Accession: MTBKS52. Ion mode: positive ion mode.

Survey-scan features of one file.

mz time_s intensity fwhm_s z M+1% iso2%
101.076 443 4.1e0 5 - - -
100.509 444 1.8e1 3 - - -
143.042 444 5.1e0 3 - - -
127.969 444 7.1e0 4 - - -
131.973 444 5.1e0 5 - - -
102.094 444 3.0e0 4 - - -
142.963 445 9.1e0 3 - - -
138.978 445 5.3e0 6 - - -
144.984 445 5.3e0 3 - - -
139.988 445 1.5e1 5 - - -
124.952 445 4.1e0 5 - - -
473.135 446 8.3e0 5 - - -
169.974 448 1.4e1 4 - - -
103.959 448 2.0e0 5 - - -
260.907 448 3.0e0 5 - - -
139.985 449 1.8e1 7 - - -
111.520 449 1.6e1 12 - - -
158.001 450 1.6e1 6 - - -
117.970 450 5.1e0 3 - - -
100.956 450 4.1e0 5 - - -
110.973 450 2.0e0 4 - - -
115.966 450 2.2e1 10 - - -
165.126 451 3.1e1 8 - - -
110.017 451 2.5e1 18 - - -
100.509 451 2.3e1 9 - - -
113.016 451 7.3e0 8 - - -
142.963 451 8.1e0 5 - - -
110.517 452 7.0e0 5 - - -
117.959 452 1.0e1 3 - - -
171.151 453 4.1e0 4 - - -
1101.583 453 1.6e1 4 - - -
112.961 453 1.3e1 4 - - -
159.116 454 3.3e1 5 - - -
348.280 454 2.4e1 5 - - -
133.099 454 2.2e1 4 - - -
167.141 454 1.7e1 5 - - -
171.990 454 1.3e1 4 - - -
615.301 454 1.2e1 5 - - -
364.155 454 6.1e0 3 - - -
612.295 454 2.6e1 5 - - -
376.309 454 2.6e1 4 - - -
171.105 454 1.4e1 4 - - -
178.123 454 4.1e0 3 - - -
124.954 455 4.1e0 5 - - -
158.001 455 1.8e1 14 - - -
323.085 456 2.0e1 5 - - -
100.011 457 6.1e0 8 - - -
111.983 458 2.1e1 13 - - -
165.122 458 8.1e0 5 - - -
112.517 458 8.0e0 3 - - -
211.134 458 6.1e0 4 - - -
279.213 458 3.0e0 5 - - -
384.003 458 4.1e0 4 - - -
178.991 458 4.1e0 3 - - -
159.968 459 1.4e1 6 - - -
603.315 459 1.2e1 5 - - -
601.311 459 3.0e1 4 - - -
280.092 459 2.3e1 4 - - -
121.097 459 1.5e1 4 - - -
137.098 459 5.4e0 6 - - -
137.132 460 2.0e1 3 - - -
309.106 460 1.6e1 3 - - -
105.073 460 1.1e1 3 - - -
119.088 460 2.3e1 3 - - -
135.111 460 1.9e1 4 - - -
115.967 460 1.6e1 5 - - -
536.149 460 9.1e0 5 - - -
268.086 461 2.3e1 4 - - -
486.241 461 8.1e0 3 - - -
102.009 461 7.1e0 3 - - -
537.142 461 7.1e0 3 - - -
270.088 462 1.3e1 3 - - -
303.896 462 7.1e0 5 - - -
117.937 463 1.1e1 4 - - -
277.093 463 8.2e0 5 - - -
131.968 463 5.1e0 5 - - -
112.961 464 1.5e1 8 - - -
310.097 464 7.1e0 4 - - -
187.968 465 5.1e0 4 - - -
170.974 466 5.1e0 3 - - -
195.908 466 4.1e0 3 - - -
100.010 466 7.1e0 3 - - -
154.992 467 2.3e1 5 - - -
143.959 468 1.3e1 11 - - -
102.132 468 3.0e0 7 - - -
241.886 469 1.5e1 4 - - -
110.018 470 2.8e1 19 - - -
171.992 470 1.9e1 4 - - -
114.972 470 1.3e1 6 - - -
165.990 470 8.1e0 6 - - -
102.015 470 1.2e1 4 - - -
176.973 470 7.1e0 3 - - -
142.958 470 3.0e0 4 - - -
270.899 472 3.0e0 4 - - -
255.225 472 3.0e0 6 - - -
130.010 473 9.1e0 3 - - -
681.295 473 7.1e0 4 - - -
151.951 473 4.1e0 6 - - -
217.865 473 3.0e0 5 - - -
116.977 473 3.0e0 5 - - -
102.127 473 3.0e0 5 - - -
639.245 474 3.4e1 5 1 41 -
155.974 474 4.1e0 4 - - -
102.502 474 2.0e0 5 - - -
607.299 474 1.6e1 3 - - -
505.285 474 8.1e0 5 - - -
616.364 474 4.1e0 6 - - -
487.285 474 3.0e0 5 - - -
154.991 475 1.6e1 8 - - -
184.985 475 1.3e1 5 - - -
485.291 475 1.0e1 3 - - -
114.969 475 1.3e1 6 - - -
258.881 475 1.2e1 5 - - -
139.987 476 1.7e1 7 - - -
182.991 476 1.1e1 4 - - -
114.018 476 2.0e0 3 - - -
112.958 476 1.6e1 6 - - -
101.072 476 6.9e0 6 - - -
110.015 477 2.3e1 2 - - -
202.955 477 5.1e0 4 - - -
171.997 477 1.6e1 5 - - -
153.980 477 6.4e0 6 - - -
125.957 477 5.1e0 4 - - -
274.226 477 3.0e0 4 - - -
762.177 478 2.0e0 6 - - -
638.230 478 2.6e1 3 - - -
100.510 478 2.1e1 7 - - -
169.985 478 1.3e1 5 - - -
113.016 479 8.1e0 5 - - -
239.878 479 5.1e0 4 - - -
156.968 480 1.7e1 18 - - -
202.951 480 4.1e0 4 - - -
110.018 481 2.7e1 6 - - -
301.254 481 2.1e1 4 - - -
158.006 481 1.6e1 7 - - -
303.891 481 8.1e0 10 - - -
117.966 482 1.4e1 5 - - -
110.518 482 7.1e0 5 - - -
199.982 482 6.1e0 5 - - -
159.964 483 2.1e1 15 - - -
184.980 483 1.4e1 6 - - -
147.964 483 6.7e0 6 - - -
170.984 483 3.0e0 3 - - -
115.965 483 2.3e1 23 - - -
143.962 483 1.1e1 5 - - -
127.967 483 9.1e0 5 - - -
311.125 483 3.0e0 5 - - -
111.981 484 2.0e1 6 - - -
117.938 484 1.1e1 5 - - -
131.016 484 2.0e0 3 - - -
427.105 484 3.0e0 6 - - -
110.522 485 4.9e0 3 - - -
109.515 485 4.1e0 2 - - -
143.041 485 3.0e0 3 - - -
114.973 486 9.1e0 5 - - -
165.982 486 4.4e0 5 - - -
130.009 487 1.3e1 6 - - -
149.026 487 1.2e1 3 - - -
102.006 487 7.1e0 5 - - -
101.505 487 4.1e0 3 - - -
100.012 488 8.9e0 3 - - -
160.959 488 6.1e0 4 - - -
111.986 488 3.1e1 7 - - -
182.984 488 1.5e1 5 - - -
111.518 489 1.2e1 11 - - -
112.960 489 1.1e1 9 - - -
140.995 489 1.0e1 4 - - -
137.985 489 4.8e0 4 - - -
241.890 490 1.8e1 4 - - -
112.518 490 7.8e0 8 - - -
101.071 490 5.1e0 5 - - -
169.976 490 1.6e1 10 - - -
187.960 490 7.1e0 5 - - -
112.972 491 1.4e1 4 - - -
149.956 491 9.1e0 7 - - -
139.988 491 2.5e1 3 - - -
114.970 491 1.9e1 4 - - -
176.970 491 7.1e0 6 - - -
184.982 492 1.5e1 5 - - -
158.002 493 2.5e1 4 - - -
144.977 493 7.1e0 3 - - -
126.963 493 6.3e0 3 - - -
125.960 493 3.0e0 4 - - -
102.105 493 3.0e0 4 - - -
178.988 494 3.0e0 3 - - -
130.005 495 1.1e1 2 - - -
274.879 495 5.1e0 4 - - -
100.509 495 2.4e1 18 - - -
243.888 495 7.7e0 5 - - -
258.889 496 1.6e1 4 - - -
131.926 496 2.0e0 3 - - -
184.987 497 1.6e1 3 - - -
139.993 497 1.6e1 4 - - -
112.955 497 7.1e0 5 - - -
199.180 497 3.0e0 4 - - -
111.983 497 2.7e1 20 - - -
158.007 497 1.7e1 4 - - -
275.220 497 3.0e0 5 - - -
171.990 498 1.5e1 5 - - -
126.959 498 1.2e1 3 - - -
100.965 498 3.0e0 5 - - -
111.522 499 1.4e1 14 - - -
358.831 499 2.0e0 5 - - -
241.882 499 1.7e1 7 - - -
145.936 500 2.0e1 6 - - -
117.933 500 9.2e0 7 - - -
117.962 500 9.1e0 6 - - -
114.974 501 1.0e1 4 - - -
358.831 501 2.0e0 5 - - -
286.882 502 3.0e0 4 - - -
109.512 502 3.0e0 4 - - -
154.990 503 2.3e1 7 - - -
139.991 503 1.6e1 3 - - -
158.154 503 7.1e0 5 - - -
140.999 503 7.1e0 6 - - -
169.980 503 2.0e1 3 - - -
113.015 503 1.1e1 3 - - -
160.962 503 3.0e0 4 - - -
228.204 504 1.9e1 5 - - -
130.006 504 1.2e1 5 - - -
139.983 505 1.9e1 5 - - -
100.008 505 9.1e0 5 - - -
102.090 505 4.1e0 5 - - -
149.022 505 3.5e0 4 - - -
171.998 505 1.7e1 12 - - -
241.888 506 1.8e1 6 - - -
114.977 506 1.1e1 3 - - -
165.982 506 8.1e0 8 - - -
142.967 508 8.1e0 4 - - -
109.517 508 4.7e0 4 - - -
145.933 509 1.9e1 10 - - -
139.991 509 1.6e1 5 - - -
169.975 509 1.4e1 6 - - -
117.958 509 1.1e1 3 - - -
137.960 509 4.1e0 6 - - -
110.524 509 3.0e0 6 - - -
129.946 509 3.0e0 4 - - -
115.966 510 2.1e1 15 - - -
124.954 510 4.1e0 3 - - -
503.256 510 3.0e0 4 - - -
241.882 511 2.0e1 6 - - -
100.011 511 6.1e0 4 - - -
138.983 511 4.4e0 4 - - -
110.018 512 3.2e1 28 - - -
158.004 512 2.0e1 14 - - -
112.959 512 1.6e1 5 - - -
165.988 512 9.1e0 5 - - -
110.963 512 4.1e0 4 - - -
156.968 513 1.6e1 5 - - -
199.992 513 1.1e1 5 - - -
112.522 513 8.2e0 9 - - -
101.511 513 3.0e0 4 - - -
111.519 513 1.3e1 10 - - -
137.987 513 1.1e1 5 - - -
243.881 514 8.1e0 4 - - -
157.958 514 3.0e0 4 - - -
402.793 514 2.0e0 4 - - -
176.973 514 4.7e0 5 - - -
171.990 515 1.6e1 6 - - -
109.016 515 2.0e0 4 - - -
241.888 515 2.0e1 4 - - -
139.992 515 1.8e1 5 - - -
143.040 515 5.1e0 3 - - -
114.968 516 9.9e0 6 - - -
140.997 516 7.0e0 10 - - -
124.961 516 3.0e0 4 - - -
102.515 517 4.1e0 4 - - -
110.020 517 3.5e1 11 - - -
102.010 517 5.9e0 5 - - -
101.011 517 5.1e0 3 - - -
313.912 517 3.0e0 5 - - -
159.968 518 1.7e1 4 - - -
102.029 518 8.1e0 5 - - -
285.292 518 3.0e0 8 - - -
139.022 519 4.1e0 4 - - -
114.080 519 3.0e0 2 - - -
170.962 519 2.0e0 4 - - -
127.963 519 6.1e0 4 - - -
111.518 520 1.7e1 2 - - -
147.966 520 7.1e0 6 - - -
100.014 520 6.1e0 6 - - -
111.980 520 2.0e1 5 - - -
130.010 521 9.1e0 6 - - -
466.802 521 3.0e0 2 - - -
159.965 521 1.5e1 9 - - -
154.990 522 2.2e1 7 - - -
169.978 522 1.6e1 5 - - -
114.972 522 1.3e1 8 - - -
102.510 522 2.0e0 4 - - -
113.011 523 8.1e0 4 - - -
337.262 523 3.0e0 5 - - -
241.887 523 1.9e1 5 - - -
139.989 523 1.9e1 5 - - -
102.011 523 7.7e0 5 - - -
126.958 524 1.1e1 4 - - -
101.014 524 6.1e0 3 - - -
149.954 524 5.1e0 7 - - -
140.993 525 5.8e0 3 - - -
140.961 525 5.1e0 4 - - -
258.891 527 9.1e0 3 - - -
113.016 528 1.1e1 3 - - -
156.962 528 1.0e1 6 - - -
117.930 528 7.1e0 3 - - -
101.005 528 4.1e0 4 - - -
111.984 528 3.3e1 8 - - -
102.015 529 6.1e0 6 - - -
169.981 529 1.8e1 9 - - -
153.983 529 7.5e0 5 - - -
165.988 529 7.1e0 5 - - -
169.978 530 1.6e1 4 - - -
142.963 530 6.1e0 5 - - -
143.960 530 1.6e1 6 - - -
293.211 530 3.0e0 4 - - -
102.094 530 2.0e0 4 - - -
128.034 531 7.1e0 2 - - -
145.935 532 1.7e1 3 - - -
258.887 532 1.5e1 3 - - -
199.982 533 9.1e0 9 - - -
127.976 533 6.0e0 5 - - -
158.002 534 1.6e1 12 - - -
184.990 534 1.3e1 4 - - -
140.995 534 1.2e1 5 - - -
100.015 534 7.0e0 4 - - -
155.973 534 5.6e0 3 - - -
114.970 535 1.3e1 4 - - -
131.969 535 6.1e0 3 - - -
147.928 535 4.1e0 3 - - -
166.978 535 4.1e0 5 - - -
113.014 536 1.0e1 8 - - -
149.017 537 4.1e0 4 - - -
139.023 537 4.1e0 5 - - -
115.967 538 2.3e1 8 - - -
119.954 538 3.0e0 6 - - -
112.959 539 2.0e1 13 - - -
434.244 539 6.8e0 5 - - -
163.981 539 4.1e0 5 - - -
159.965 540 1.6e1 9 - - -
241.884 540 2.0e1 5 - - -
275.207 540 5.1e0 5 - - -
170.982 540 4.1e0 4 - - -
145.935 541 1.6e1 5 - - -
176.971 541 8.1e0 4 - - -
109.028 541 3.0e0 3 - - -
147.071 541 6.8e0 6 - - -
154.984 542 2.2e1 5 - - -
488.089 542 8.1e0 3 - - -
110.519 542 6.1e0 5 - - -
137.988 542 6.1e0 5 - - -
790.378 542 2.4e1 4 1 58 -
369.178 542 2.0e1 5 - - -
258.885 542 1.2e1 2 - - -
369.164 543 2.0e1 4 - - -
171.999 543 1.7e1 5 - - -
143.041 543 5.1e0 6 - - -
101.072 544 9.1e0 10 - - -
165.980 544 4.1e0 3 - - -
433.237 544 2.8e1 2 - - -
184.987 544 1.7e1 8 - - -
476.244 544 7.8e0 4 - - -
140.992 545 1.5e1 3 - - -
127.967 545 5.1e0 8 - - -
136.464 545 3.0e0 4 - - -
131.962 545 8.1e0 3 - - -
125.971 545 4.8e0 7 - - -
111.520 546 1.9e1 29 - - -
321.044 546 9.0e0 3 - - -
114.077 546 4.1e0 4 - - -
110.018 547 3.2e1 41 - - -
111.983 547 2.0e1 3 - - -
165.988 547 8.1e0 7 - - -
153.985 547 5.1e0 3 - - -
145.928 547 1.6e1 3 - - -
114.009 547 5.1e0 6 - - -
115.965 548 2.2e1 15 - - -
169.978 548 1.5e1 8 - - -
795.304 548 4.1e0 3 - - -
114.971 549 1.3e1 5 - - -
325.032 549 4.1e0 5 - - -
143.963 549 1.5e1 9 - - -
100.011 549 6.1e0 9 - - -
117.939 550 5.1e0 4 - - -
137.964 550 5.1e0 6 - - -
487.106 551 1.3e1 7 - - -
119.050 551 3.0e0 3 - - -
147.065 551 6.1e0 4 - - -
130.006 552 9.0e0 8 - - -
102.009 552 4.1e0 3 - - -
182.987 553 1.7e1 7 - - -
475.243 553 1.4e1 6 - - -
116.972 553 3.6e0 5 - - -
128.040 553 3.0e0 4 - - -
121.068 553 2.7e1 6 - - -
442.244 553 2.0e0 5 - - -
158.004 554 1.9e1 11 - - -
156.964 554 1.0e1 4 - - -
267.122 554 2.7e1 9 - - -
404.207 555 3.2e1 9 - - -
142.983 555 7.1e0 5 - - -
147.057 555 4.1e0 4 - - -
127.037 555 3.0e0 3 - - -
